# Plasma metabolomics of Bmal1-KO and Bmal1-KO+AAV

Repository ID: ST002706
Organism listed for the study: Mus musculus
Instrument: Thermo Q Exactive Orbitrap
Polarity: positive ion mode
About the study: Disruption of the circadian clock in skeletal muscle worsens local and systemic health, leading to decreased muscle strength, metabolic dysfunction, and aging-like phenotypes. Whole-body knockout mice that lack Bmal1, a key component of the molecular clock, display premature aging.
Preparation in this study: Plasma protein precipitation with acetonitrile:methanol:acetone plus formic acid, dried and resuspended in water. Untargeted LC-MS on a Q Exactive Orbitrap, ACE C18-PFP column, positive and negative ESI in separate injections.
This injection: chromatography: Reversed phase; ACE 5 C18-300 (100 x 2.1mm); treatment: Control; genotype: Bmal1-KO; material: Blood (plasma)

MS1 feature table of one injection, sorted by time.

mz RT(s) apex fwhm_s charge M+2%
115.075 9 9.5e5 29 1 -
129.091 9 7.0e5 29 - -
143.106 9 6.7e5 32 1 -
186.956 9 5.8e5 33 - -
113.060 9 4.1e5 32 - -
153.054 9 2.9e5 20 1 -
215.163 9 1.7e5 31 - -
136.021 9 1.6e5 36 - -
145.049 9 1.4e5 27 - -
107.086 9 1.3e5 36 - -
143.070 9 1.2e5 32 - -
217.106 9 3.7e5 36 - -
157.122 9 3.5e5 35 - -
85.065 9 2.5e5 35 - -
135.101 9 2.4e5 32 - -
127.039 9 1.2e5 32 - -
130.008 10 4.3e5 29 - -
221.153 10 5.3e5 35 - -
125.096 10 3.9e5 36 - -
253.179 10 1.5e5 35 - -
146.961 10 1.5e5 31 - -
137.096 10 1.1e5 34 - -
279.158 10 1.1e5 36 - -
87.044 11 8.2e5 32 - -
114.091 11 5.2e5 36 - -
131.070 11 1.1e5 32 - -
148.018 11 1.9e5 28 - -
117.055 11 1.8e5 34 - -
121.101 11 1.7e5 36 - -
116.053 11 6.4e5 28 - -
153.091 12 3.5e5 35 - -
85.029 12 2.5e5 31 - -
125.060 12 2.3e5 35 - -
139.075 12 1.6e5 35 - -
183.080 12 1.4e5 35 1 -
159.065 12 1.4e5 34 - -
123.044 12 1.1e6 32 - -
145.122 12 3.9e5 31 - -
137.060 12 2.3e5 35 - -
139.039 12 2.1e5 33 - -
183.101 12 2.0e5 35 - -
122.019 12 1.6e5 33 - -
91.054 12 3.9e5 33 1 -
103.039 12 2.8e5 34 - -
207.174 12 1.4e5 34 - -
97.101 12 1.2e5 34 - -
149.059 12 1.2e5 35 - -
169.085 12 1.1e5 31 - -
129.127 13 2.6e5 34 - -
107.950 13 1.4e5 33 - -
75.045 13 1.1e5 29 - -
144.956 13 2.9e5 29 - -
99.081 14 4.7e5 35 - -
117.091 14 3.8e5 31 - -
89.060 15 3.7e5 32 - -
103.075 15 2.8e5 27 - -
131.106 15 1.9e5 31 - -
109.065 15 1.4e5 36 - -
163.111 15 3.5e5 33 - -
115.039 15 1.5e5 33 - -
135.945 16 3.7e5 28 - -
162.967 17 3.1e5 28 - -
135.116 17 1.4e5 35 - -
159.137 17 2.0e5 30 1 -
163.940 17 1.1e5 29 - -
93.037 18 1.2e5 26 - -
97.008 24 1.7e5 23 - -
106.992 24 1.5e5 23 - -
137.132 24 3.4e5 32 - -
125.002 27 1.7e5 23 - -
153.955 27 1.2e5 25 - -
139.982 29 3.3e5 33 - -
156.042 35 9.0e5 31 - -
146.165 36 5.4e5 5 1 -
70.514 36 1.3e5 1 - -
101.528 36 1.7e5 4 - -
97.029 37 3.5e5 33 - -
100.029 37 1.4e5 4 - -
73.065 37 2.6e5 33 - -
163.002 37 1.3e5 4 - -
87.081 37 1.3e5 32 - -
88.521 37 2.6e5 4 - -
157.014 38 4.4e5 4 1 42
87.526 38 1.7e5 3 - -
220.182 38 1.7e5 36 - -
176.022 38 1.7e5 3 - -
85.963 38 1.7e5 3 - -
95.031 38 1.5e5 2 - -
126.983 38 1.2e5 3 - -
198.939 38 5.7e5 3 1 -
100.033 38 4.3e5 4 - -
142.035 38 4.2e5 4 - -
169.045 38 2.7e5 4 - -
146.996 38 2.1e5 3 - -
107.049 38 7.8e5 33 - -
73.532 38 5.5e5 3 - -
136.008 38 4.8e5 3 - -
124.500 38 2.5e5 3 - -
93.016 38 2.2e5 3 - -
123.040 38 1.7e5 3 - -
91.543 38 1.7e5 3 - -
177.024 38 1.5e5 4 - -
108.549 38 1.3e5 3 - -
102.034 38 8.0e5 3 - -
144.992 38 5.6e5 3 - -
91.025 38 3.9e5 4 - -
223.988 38 3.4e5 3 1 -
86.026 38 3.0e5 4 - -
97.992 38 2.9e5 3 - -
149.023 38 2.6e5 34 - -
261.004 38 2.4e5 3 - -
91.524 38 2.4e5 3 - -
90.020 38 2.2e5 4 - -
147.989 38 2.2e5 3 - -
127.003 38 2.1e5 3 - -
166.986 38 1.8e5 3 - -
174.991 38 1.7e5 4 - -
84.038 38 1.5e5 3 - -
103.521 38 1.5e5 3 - -
89.545 38 1.3e5 3 - -
132.021 38 1.3e5 3 - -
72.028 38 1.2e5 2 - -
241.999 38 1.0e6 3 1 30
174.024 38 9.8e5 4 1 -
71.030 38 4.5e5 3 - -
70.515 38 4.2e5 3 - -
217.951 38 3.4e5 3 - -
88.953 38 2.9e5 3 - -
162.007 38 2.8e5 4 - -
161.011 38 1.9e5 3 - -
124.024 38 1.8e5 3 - -
255.943 38 1.4e5 3 - -
106.539 38 1.3e5 3 - -
99.034 38 1.1e5 3 - -
129.979 39 7.0e5 3 - -
97.534 39 3.5e5 4 - -
145.034 39 3.4e5 4 - -
121.065 39 3.3e5 36 - -
82.023 39 2.9e5 3 - -
72.009 39 2.6e5 3 - -
118.035 39 2.5e5 4 - -
80.016 39 2.5e5 3 - -
79.517 39 2.5e5 3 - -
70.980 39 2.4e5 3 - -
106.963 39 1.8e5 3 - -
187.081 39 1.7e5 3 - -
115.495 39 1.5e5 3 - -
223.063 39 1.3e5 32 - -
250.938 39 1.2e5 3 - -
96.531 39 1.1e5 1 - -
371.100 39 1.0e6 33 1 20
171.991 39 8.2e5 4 - -
200.972 39 6.6e5 3 1 27
158.011 39 5.1e5 4 - -
219.174 39 4.8e5 35 - -
147.025 39 4.6e5 4 - -
88.525 39 3.8e5 4 - -
218.947 39 3.1e5 3 - -
182.961 39 1.5e5 4 - -
101.096 39 1.2e5 33 - -
165.051 39 1.2e5 1 - -
234.960 39 7.3e5 3 1 18
239.966 39 6.0e5 3 1 -
91.054 39 4.1e5 1 - -
257.976 39 3.3e5 3 - -
94.045 39 3.3e5 3 - -
330.929 39 1.1e5 2 - -
214.917 39 1.0e6 3 1 -
232.927 39 8.4e5 3 - -
116.071 39 3.6e5 2 - -
239.088 39 2.7e5 5 - -
171.099 39 1.9e5 5 - -
328.896 39 1.6e5 2 - -
89.108 39 1.2e5 2 - -
130.086 39 5.8e5 2 - -
157.083 39 5.6e5 5 - -
346.907 39 1.4e5 2 - -
334.913 40 5.9e5 1 1 13
266.926 40 5.6e5 1 1 14
282.904 40 4.9e5 1 - -
350.891 40 3.7e5 1 - -
268.959 40 3.5e5 1 1 25
284.937 40 3.4e5 1 - -
318.936 40 3.0e5 1 1 27
470.888 40 2.6e5 1 1 -
418.878 40 2.3e5 1 - -
386.923 40 1.4e5 1 - -
170.957 40 6.0e5 2 - -
402.901 40 4.2e5 1 1 11
154.980 40 3.9e5 2 - -
136.969 40 2.0e5 2 - -
538.875 40 1.9e5 1 - -
486.865 40 1.8e5 1 - -
606.862 40 1.7e5 1 - -
674.850 40 1.6e5 1 - -
742.836 40 1.5e5 1 - -
810.824 40 1.2e5 1 - -
236.907 40 1.1e5 2 - -
492.882 40 8.2e5 2 1 -
476.905 40 6.2e5 2 1 16
